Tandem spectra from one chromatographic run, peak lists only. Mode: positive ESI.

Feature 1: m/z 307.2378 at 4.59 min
107.0471 47
107.0841 100
114.0525 44
121.1006 46
123.1149 56
125.1148 51
137.1346 49
139.1052 42
143.0792 45
147.1189 59
153.0882 41
194.1153 47
207.1051 48
213.0550 38
233.1219 36
246.2158 38
248.2005 50
265.2325 39
273.1679 35
289.1294 35
289.1705 44
290.2189 40

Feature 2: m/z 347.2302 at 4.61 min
89.8949 38
125.0971 40
131.0677 39
139.1052 85
141.1478 40
143.1006 44
151.0779 45
157.1215 52
159.1160 46
173.1169 95
211.1309 47
213.1538 39
223.1537 38
233.0643 39
251.1691 44
283.0168 37
286.8658 48
287.1974 100
288.1993 55
293.2101 63
311.2230 57
312.2348 44

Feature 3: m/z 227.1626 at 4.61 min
95.0851 38
105.0287 43
105.0654 45
114.0887 39
119.0811 36
151.1194 38
154.0712 49
161.9622 51
174.1342 41
181.1259 44
184.9855 24
187.1440 48
201.1691 36
204.1235 47
209.1546 66
210.9594 31
211.0922 33
213.0811 43
227.1640 100

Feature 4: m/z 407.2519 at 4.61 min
121.0350 36
125.1104 39
139.0513 63
151.1145 34
157.0141 35
182.0877 34
183.0708 36
185.1505 34
241.0989 42
243.1436 46
256.0921 38
271.1674 46
285.0773 41
287.9780 40
289.9244 34
301.1988 41
305.0857 47
347.1750 41
349.1558 46
388.2393 39
389.0642 36
407.2576 100

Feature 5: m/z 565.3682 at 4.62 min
80.0546 38
89.0591 100
102.0664 74
124.0817 44
133.0842 90
149.0809 37
177.1130 73
199.1255 62
207.7981 38
276.8372 38
286.6941 37
287.1723 40
308.2327 35
349.1223 38
378.4485 49
402.0797 43
449.2467 39
505.2924 36
519.2447 38
548.3651 39
563.3505 51
565.3693 78

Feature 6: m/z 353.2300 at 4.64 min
95.0793 30
114.0887 24
161.1284 23
165.0891 31
175.1457 34
182.0797 31
191.1026 24
194.1957 22
211.1269 30
217.1333 30
239.1275 27
251.1723 34
268.9623 26
276.8835 31
283.0804 27
293.1831 34
316.1709 24
323.1478 34
332.1436 31
332.6546 28
351.2008 24
353.2281 100

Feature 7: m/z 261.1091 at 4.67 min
113.0583 78
163.1028 22
197.1853 46
202.1064 53
207.1396 44
210.1518 53
215.0883 58
218.1428 20
220.0466 74
227.1638 77
261.1088 100

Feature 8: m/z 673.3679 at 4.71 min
87.0456 76
95.0464 53
102.0653 83
124.0233 68
133.0838 98
146.0936 57
163.0569 53
177.1110 69
199.1217 59
205.8655 64
212.1392 57
221.1382 60
265.1592 69
325.1040 97
325.1170 53
325.1321 53
353.2303 100
443.0640 78
528.7694 56
532.0750 55
621.6860 62
670.4379 53

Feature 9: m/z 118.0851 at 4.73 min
118.0594 18
118.0853 100
118.1069 16

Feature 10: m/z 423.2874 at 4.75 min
95.0522 12
99.0393 12
123.0401 12
125.0593 11
125.0971 11
143.1055 12
146.1032 11
151.1049 12
184.0648 19
189.0034 13
211.1154 15
240.0938 11
240.2327 100
241.2320 29
248.1287 13
251.0904 11
334.1248 11
357.1655 12
362.2403 11
365.2749 18
415.7351 11
421.2433 13

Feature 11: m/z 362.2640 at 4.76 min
99.0433 30
126.0514 47
131.8313 23
138.0966 27
140.1106 40
141.1219 27
183.1193 24
215.1378 27
240.2386 50
241.0836 24
241.2657 25
257.2483 29
262.2139 100
270.1831 24
296.1965 25
307.2707 61
309.1794 24
327.2743 27
345.0375 24
345.1889 27
345.2221 24
362.2649 28

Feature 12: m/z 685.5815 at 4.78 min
97.0375 55
133.0852 100
177.1113 81
192.0713 54
199.1246 57
205.0449 53
217.0901 63
220.8082 62
221.1391 60
252.1627 57
261.1370 54
262.2110 52
285.8400 68
295.6905 53
318.1927 53
373.2306 60
385.9573 56
426.1642 66
487.1857 53
557.5992 62
635.3967 62
685.5914 68

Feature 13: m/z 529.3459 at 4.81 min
99.0432 45
124.0742 44
127.0368 71
128.0786 46
129.0907 58
133.0857 80
140.1153 47
145.0473 100
153.0882 48
156.1087 45
163.0634 44
166.1021 54
184.1025 46
192.0823 46
203.0967 46
224.1349 45
240.2416 47
410.2851 44
459.2846 49
471.2899 44
494.7707 44
527.3276 88

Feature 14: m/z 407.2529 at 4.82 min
110.1045 28
127.1152 22
135.0832 20
139.0518 30
147.0779 25
163.1053 20
173.1153 20
206.1964 19
223.2013 20
226.1124 21
245.1316 18
247.1307 24
289.1735 20
323.1229 19
332.2306 25
337.2315 20
347.2232 23
359.1782 21
405.2618 19
405.2991 21
405.3432 24
407.2549 100

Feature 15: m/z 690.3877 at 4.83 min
127.0524 36
145.0447 71
155.0994 39
163.0595 100
170.1308 38
181.1019 38
188.1053 37
190.1173 34
221.1430 43
223.1182 43
239.8289 34
283.1741 38
287.2011 34
325.1122 100
345.2073 34
366.2771 36
389.2430 42
405.7595 37
422.4254 42
467.2663 35
486.2337 43
559.8450 40

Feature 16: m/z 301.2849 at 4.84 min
135.1133 15
159.1387 21
163.1410 14
165.1301 20
213.0436 16
230.0938 15
233.1039 15
240.2312 100
240.9942 16
241.2366 36
241.7911 14
247.1403 17
251.1126 16
254.2473 17
256.1910 16
265.1422 15
265.1810 17
265.2069 17
267.1496 20
282.1249 17
282.1883 18
301.2812 68

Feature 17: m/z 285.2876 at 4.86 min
86.0947 10
109.1056 26
117.0680 17
135.1110 23
165.1633 4
186.1420 22
188.1218 10
197.1658 22
207.0539 22
209.1301 8
231.1141 17
233.1525 17
238.1757 21
239.1615 18
240.1987 4
240.2309 100
240.2572 16
241.2304 13
249.1602 18
267.1562 17
270.0363 17
285.2868 80

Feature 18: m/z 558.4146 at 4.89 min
95.0542 44
117.0888 58
125.0961 75
146.0983 68
175.1335 50
195.1665 46
209.1529 52
263.0356 52
335.1757 45
345.1888 48
349.2487 46
350.1670 44
419.2404 44
445.2550 55
461.2781 59
469.3226 47
475.2889 44
491.7419 44
497.3475 45
519.2720 55
541.3917 100
543.3085 45

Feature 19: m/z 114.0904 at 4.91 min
90.0176 6
91.6984 15
93.3774 3
114.0891 100

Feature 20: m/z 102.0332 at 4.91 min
75.0140 5
84.9641 39
88.0219 42
97.0277 100

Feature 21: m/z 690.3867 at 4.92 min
81.0056 46
107.0883 43
117.0916 40
138.0569 43
145.0456 45
163.0580 87
177.1207 57
211.1761 46
320.1817 40
325.1119 100
331.7019 43
339.2096 47
342.2406 43
343.2343 42
346.2129 40
349.2581 45
399.1158 48
416.4286 42
471.2527 41
534.9312 41
575.2986 40
604.0923 46

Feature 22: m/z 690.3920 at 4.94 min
122.1091 44
133.0928 44
146.0912 48
149.0932 41
163.0567 100
167.1004 41
199.1219 38
225.1182 37
239.1246 34
326.1067 35
326.1390 43
364.1462 43
414.7550 39
423.2638 37
425.2866 37
427.2238 37
429.2437 35
442.1650 43
464.2806 42
547.8269 40
655.3854 39
657.4227 36

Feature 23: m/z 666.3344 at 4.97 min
119.0855 43
163.1257 42
173.0788 71
173.1206 44
195.1333 55
209.0840 42
217.1081 47
338.2181 39
338.2590 42
339.2279 39
366.1556 45
391.1809 48
409.1747 46
433.2173 63
442.2862 39
467.2536 42
605.2802 42
646.7014 48
647.3942 42
649.3098 52
650.3141 100
666.3434 90

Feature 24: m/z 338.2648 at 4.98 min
111.0809 46
125.0905 33
145.1125 33
153.0883 43
163.1130 32
171.1372 100
197.1239 40
198.1832 52
217.1545 41
229.1809 45
232.1276 46
259.0978 42
259.1971 33
267.1009 33
302.1313 38
314.1454 35
319.2291 33
321.1891 56
321.2378 51
323.0516 33
323.1779 35
336.2148 42

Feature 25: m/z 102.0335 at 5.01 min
79.0193 35
88.0224 58
88.0406 100
97.0272 83

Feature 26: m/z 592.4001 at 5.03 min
154.0861 54
179.1383 52
190.1174 52
195.1028 49
203.1279 49
229.1410 50
303.1584 50
357.2445 52
369.1898 52
387.2018 67
398.1156 52
399.2363 90
401.2139 63
415.2570 100
417.2469 75
439.2618 58
465.3047 50
517.2764 52
558.3035 50
577.3616 57
589.3177 60
589.3621 51

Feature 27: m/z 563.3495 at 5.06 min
123.0775 37
153.0907 42
173.1362 36
199.1020 36
209.1241 38
221.0887 39
234.1368 40
275.0968 42
292.2682 38
321.0820 37
345.1962 43
362.1267 36
363.2549 39
391.9871 41
461.2951 39
467.2361 36
470.7880 39
505.1227 35
510.2649 35
530.4185 42
542.2988 36
563.3520 100

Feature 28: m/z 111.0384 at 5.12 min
88.0247 84
96.0111 100
98.0309 87
99.0128 73
100.0329 64
109.0349 60

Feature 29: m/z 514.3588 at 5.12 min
123.1150 26
145.0454 26
161.0982 24
169.0822 24
171.1373 100
191.1081 23
193.1527 22
217.1485 21
236.1335 23
245.1191 22
246.0194 22
249.2070 28
313.1032 24
322.2480 25
325.2060 22
375.1339 24
377.0692 21
380.2994 22
455.3030 39
494.3595 21
509.0263 24
512.3398 21

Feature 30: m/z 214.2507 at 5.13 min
83.0853 22
154.0909 14
194.9361 18
195.1416 21
214.2531 100

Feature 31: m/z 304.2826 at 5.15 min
95.0463 20
107.0738 31
126.0549 32
135.1178 25
161.0552 19
164.0968 28
173.1230 23
177.1587 32
205.1272 27
218.0956 20
246.2251 23
259.1007 24
259.1999 29
268.2637 26
269.1839 21
269.2165 32
286.2747 26
287.1991 30
288.2039 27
288.2816 26
289.1801 20
304.2810 100

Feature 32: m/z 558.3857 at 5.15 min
123.0399 50
140.0658 65
143.1077 83
171.1380 100
191.0421 55
227.1298 55
231.1198 59
234.9069 50
263.1504 60
274.1577 59
307.2456 67
313.1874 67
319.0937 49
359.0989 50
361.1662 54
361.2040 54
366.0486 51
398.8929 57
475.1586 51
487.3431 53
498.2476 54
519.3326 51

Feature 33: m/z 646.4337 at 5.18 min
140.0682 38
144.1012 31
161.1289 26
171.1351 100
175.1430 41
195.0276 36
203.1334 30
227.1658 29
245.1420 30
276.0604 26
279.0743 27
284.9263 26
315.2066 30
336.2202 26
373.2379 28
395.2329 36
609.3164 33
611.3349 29
613.3545 27
627.3292 34
629.3884 41
646.4332 38

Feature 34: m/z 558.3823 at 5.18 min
83.0480 65
95.0910 72
97.0962 65
99.0412 86
103.0396 66
156.0341 73
172.1436 73
179.0663 62
191.1438 68
193.1554 64
223.1359 69
232.1395 91
235.0624 76
249.0658 64
276.8967 64
294.2119 65
336.2246 62
347.2305 73
485.3185 65
499.3621 78
505.3282 66
558.3845 100

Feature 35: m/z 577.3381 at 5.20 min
99.0472 59
99.0808 60
117.1045 62
165.0815 61
179.1037 71
201.0902 79
207.0967 60
209.1501 67
263.1550 76
275.1365 77
277.1053 67
317.0589 60
319.2361 83
358.2032 74
363.2095 100
371.1365 73
404.2074 62
413.2703 64
447.7924 67
459.0819 67
575.3373 87
577.3341 85

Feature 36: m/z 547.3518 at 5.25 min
81.0770 55
87.0416 54
111.0849 65
131.8609 47
133.9671 56
211.1643 48
212.1621 55
244.8482 51
251.1437 50
256.1715 63
267.1557 94
277.9329 50
321.9373 52
339.2384 71
377.2079 59
413.1487 50
430.2568 53
483.3445 59
487.2640 56
521.2214 52
545.3333 100
547.3569 82

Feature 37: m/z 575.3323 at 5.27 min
93.0683 28
157.0987 27
171.1008 28
177.1058 44
177.1323 31
189.0853 26
191.1438 30
209.1528 28
227.1255 100
228.1278 26
275.1956 32
281.2137 54
331.2266 31
360.2337 27
373.1841 27
387.2396 32
415.2216 27
416.2320 33
451.1173 27
461.2484 30
539.3259 32
557.3306 39

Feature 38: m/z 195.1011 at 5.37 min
89.0600 39
95.0464 52
97.0609 53
101.9648 59
121.0284 49
136.0437 49
149.0542 50
151.0925 32
167.0662 100
177.1217 53
193.0947 47
195.1034 62

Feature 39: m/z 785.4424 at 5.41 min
121.1006 20
125.0993 21
173.1519 22
177.1244 20
237.1427 22
309.1653 18
322.1230 20
371.2451 18
372.2709 18
394.3246 19
406.2121 33
407.1502 18
429.1404 18
433.2065 41
437.1963 100
438.1970 39
442.7835 18
463.3554 18
472.1390 19
546.3571 19
549.2325 19
753.4791 18

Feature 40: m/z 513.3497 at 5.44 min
89.0638 42
100.0449 39
109.0596 42
119.0840 37
146.0984 39
155.1069 39
175.1116 37
181.1195 38
194.1266 45
195.0806 38
261.1337 50
302.1761 42
328.1920 39
343.1274 39
379.2420 39
453.3160 39
456.3176 61
464.4774 38
479.3413 44
507.4982 48
511.3383 39
513.3475 100

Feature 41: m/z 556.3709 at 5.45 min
109.0953 49
119.0878 53
124.0477 55
127.0795 54
145.0464 81
163.0593 100
165.0892 55
171.0995 47
185.1480 50
227.1297 48
239.1396 45
240.0940 50
301.1819 45
324.1209 50
360.2230 48
385.2392 45
434.2874 58
439.2688 46
468.8279 46
476.1566 48
521.3494 52
553.3265 46

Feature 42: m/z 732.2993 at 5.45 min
95.0504 29
145.0290 29
163.0750 35
177.0551 100
177.1035 42
178.0555 26
187.1116 28
193.1281 33
198.1217 26
217.1253 28
273.1880 35
277.2180 33
300.1719 29
312.0912 27
339.2903 27
448.3103 31
466.1158 28
493.3748 38
521.9760 26
677.4001 27
715.2769 28
729.4839 27

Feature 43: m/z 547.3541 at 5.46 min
135.1134 36
150.1169 42
154.1108 32
171.0995 32
201.1242 38
227.1571 33
271.1751 39
295.1439 37
316.9848 35
338.8474 36
350.9750 37
391.2400 33
406.2646 33
429.2808 34
430.3235 41
468.3158 34
479.2589 42
520.8547 39
527.4084 37
544.4171 35
545.3431 100
547.3566 55

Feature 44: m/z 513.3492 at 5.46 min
83.0473 78
85.0649 60
109.0994 64
135.1226 100
144.1133 60
163.1512 63
169.0798 60
183.1006 59
197.1324 66
211.1676 69
229.0817 71
241.1054 64
311.2104 57
371.1329 67
375.6773 64
455.3035 61
455.3391 69
476.4473 71
495.3727 59
504.7391 66
511.2763 58
513.3531 81

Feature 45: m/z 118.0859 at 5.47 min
118.0855 100
118.1136 22
118.4725 15

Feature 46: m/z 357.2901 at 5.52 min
83.0581 44
91.0370 52
93.0683 54
95.0883 49
110.0969 91
121.1034 45
135.1141 71
147.1156 46
151.0706 43
156.1062 44
163.0773 67
177.1702 50
202.1689 47
210.0710 47
213.1450 56
215.1780 46
216.1858 73
297.2549 84
314.2862 48
331.2167 47
347.6790 51
357.2879 100

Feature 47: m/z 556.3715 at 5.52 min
97.0275 53
109.0993 52
127.1107 43
133.1080 48
142.0941 68
143.1078 100
163.0607 87
181.1179 60
183.1246 45
189.1100 54
193.1499 56
221.1508 50
245.1627 49
285.1546 54
311.1328 49
325.1146 87
377.2907 98
407.1823 60
411.1673 45
511.1679 45
521.3533 55
525.3219 51

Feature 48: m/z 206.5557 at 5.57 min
105.0325 100
150.1023 18
160.9924 54
179.0020 57
180.0042 21
187.1470 12
195.0474 80
197.0109 40
198.1161 37
204.0215 19
204.0515 54

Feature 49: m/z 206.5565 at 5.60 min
93.0511 17
105.0326 83
106.0356 9
119.9244 2
160.9889 33
178.9974 39
189.0363 16
195.0463 100
195.0806 22
197.0111 35
201.9454 5
204.0527 21

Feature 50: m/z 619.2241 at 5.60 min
99.0492 41
149.0568 71
168.1892 39
181.0084 41
227.1250 83
268.0635 43
283.0272 38
284.1835 43
293.1221 40
321.6917 39
327.0623 41
337.1073 87
347.1642 50
352.0074 38
365.0230 43
371.0806 42
469.0403 50
471.0590 56
590.2572 43
599.3309 45
603.4037 37
619.2241 100

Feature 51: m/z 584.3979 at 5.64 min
99.0472 38
145.0957 44
163.1154 37
175.1247 37
205.0875 51
211.1269 37
211.1471 41
227.1209 42
231.1351 43
284.1871 100
285.1891 55
286.1929 65
301.2133 86
310.1693 44
322.2679 40
331.1155 45
337.1044 69
409.2669 38
506.2269 38
519.9744 40
548.3105 37
581.3459 62

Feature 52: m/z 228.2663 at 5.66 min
97.0668 58
109.0370 4
134.1030 51
135.1132 42
149.0615 40
149.1343 35
151.0388 37
151.1023 33
169.1494 37
170.0167 6
173.1283 49
189.1263 34
201.1521 33
210.1517 33
216.1653 62
228.2676 100

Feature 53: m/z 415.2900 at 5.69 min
111.0473 33
133.0645 32
151.1464 45
191.1769 37
227.1569 31
231.1744 29
260.1644 38
261.2139 32
277.2178 30
294.2666 31
302.2798 44
311.1330 30
316.2806 41
353.2577 32
355.2614 100
362.2706 34
369.2279 31
369.2661 32
397.2750 41
409.1575 38
413.1733 30
415.2885 49

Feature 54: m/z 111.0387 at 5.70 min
87.0046 63
88.0218 100
92.9379 55
96.0081 66
99.0087 50

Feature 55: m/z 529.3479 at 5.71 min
83.0544 60
89.0581 48
119.0854 44
127.1084 49
159.1135 46
167.1053 56
193.0836 47
227.1628 48
265.1386 46
273.1417 47
293.1422 60
323.1620 43
339.2495 48
343.1161 56
367.2211 51
413.2647 60
421.3024 76
485.2039 49
495.3720 44
507.9905 60
527.3271 88
529.3523 100

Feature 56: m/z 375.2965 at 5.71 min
93.0694 86
95.0929 91
98.9740 100
107.0800 67
121.1006 71
147.1191 87
149.0592 81
149.0784 71
155.1068 79
169.0874 79
177.1614 69
187.1494 72
221.1655 65
255.2269 72
256.2321 79
260.9601 97
323.2555 69
330.1357 86
341.1232 100
357.2216 67
361.2079 69
373.2396 71

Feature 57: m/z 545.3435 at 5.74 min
146.1031 79
185.0775 69
208.1019 67
228.1436 69
251.0116 67
261.1496 88
319.2253 85
322.1658 65
329.2065 79
337.1000 72
343.1309 69
356.2192 92
361.2004 65
382.2052 65
408.8487 71
453.7983 96
483.3361 80
495.3322 79
500.9316 72
507.3725 100
513.2734 69
543.3271 73

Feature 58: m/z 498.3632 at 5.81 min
97.0257 14
109.0639 14
133.0835 26
162.9605 14
168.1168 19
174.1394 13
192.1455 14
199.1691 100
200.1689 26
211.1355 15
225.1031 17
273.0299 13
273.1844 17
297.2064 15
341.9461 15
352.1561 15
439.3178 14
441.3163 14
461.2802 14
478.0664 13
484.4160 14
498.3564 56

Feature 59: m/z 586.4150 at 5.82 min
105.0675 9
109.0636 9
122.9827 10
126.0439 9
143.1126 11
157.1064 10
165.0534 21
186.0932 10
199.1684 100
200.1691 9
209.1472 10
259.2834 9
291.1614 9
301.2335 10
349.1832 12
393.2123 10
415.2327 9
569.3367 10
569.3812 10
583.3243 13
584.2917 13
586.4147 28

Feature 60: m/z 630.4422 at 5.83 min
93.0722 15
140.0694 15
165.0548 31
184.0675 19
199.1694 100
200.1720 26
232.8156 16
243.1499 16
251.1094 17
268.2652 17
293.1458 16
316.1570 17
321.2140 18
338.1230 17
371.2514 18
388.1694 17
447.2331 17
475.2024 15
525.0686 15
557.2847 22
613.4135 20
630.4373 59

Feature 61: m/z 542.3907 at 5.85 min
98.1097 25
133.0897 24
135.0393 21
143.1040 38
151.1122 27
165.0547 54
166.0766 30
193.1196 25
199.1700 100
200.1681 31
211.1745 26
221.1450 23
234.1643 24
245.1752 23
297.1272 23
328.2640 25
329.2208 27
435.3981 21
471.3429 23
483.2402 25
487.3421 23
542.3876 55

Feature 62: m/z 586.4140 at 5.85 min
132.9315 24
165.0521 57
177.1298 26
191.1467 32
199.1246 24
199.1682 100
200.1711 24
212.0900 26
220.9381 31
239.1368 25
251.0779 29
253.1105 25
271.1982 31
273.1123 24
279.2040 29
322.1482 27
327.1340 31
383.2944 31
417.1956 31
523.3254 28
584.2623 25
586.4141 81

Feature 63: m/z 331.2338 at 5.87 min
83.0180 13
99.1145 11
105.0369 12
111.0431 15
123.0422 17
123.1128 15
149.0588 36
149.1319 15
181.0511 16
187.1522 14
271.0595 12
271.2002 100
271.2428 21
272.2038 42
289.0215 11
296.0938 12
297.0798 10
297.2657 13
311.1925 16
313.2122 11
313.2474 13
315.1397 13

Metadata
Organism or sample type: Homo sapiens
Mass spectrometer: maXis
Study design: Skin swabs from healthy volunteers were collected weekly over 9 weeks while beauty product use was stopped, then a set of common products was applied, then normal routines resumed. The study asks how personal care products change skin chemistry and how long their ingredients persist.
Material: skin swab, Arm
Treatment: personal products resumed
Time: week 8
Clinical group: healthy
Method: C18 positive ESI, maXis Q-TOF
Dataset: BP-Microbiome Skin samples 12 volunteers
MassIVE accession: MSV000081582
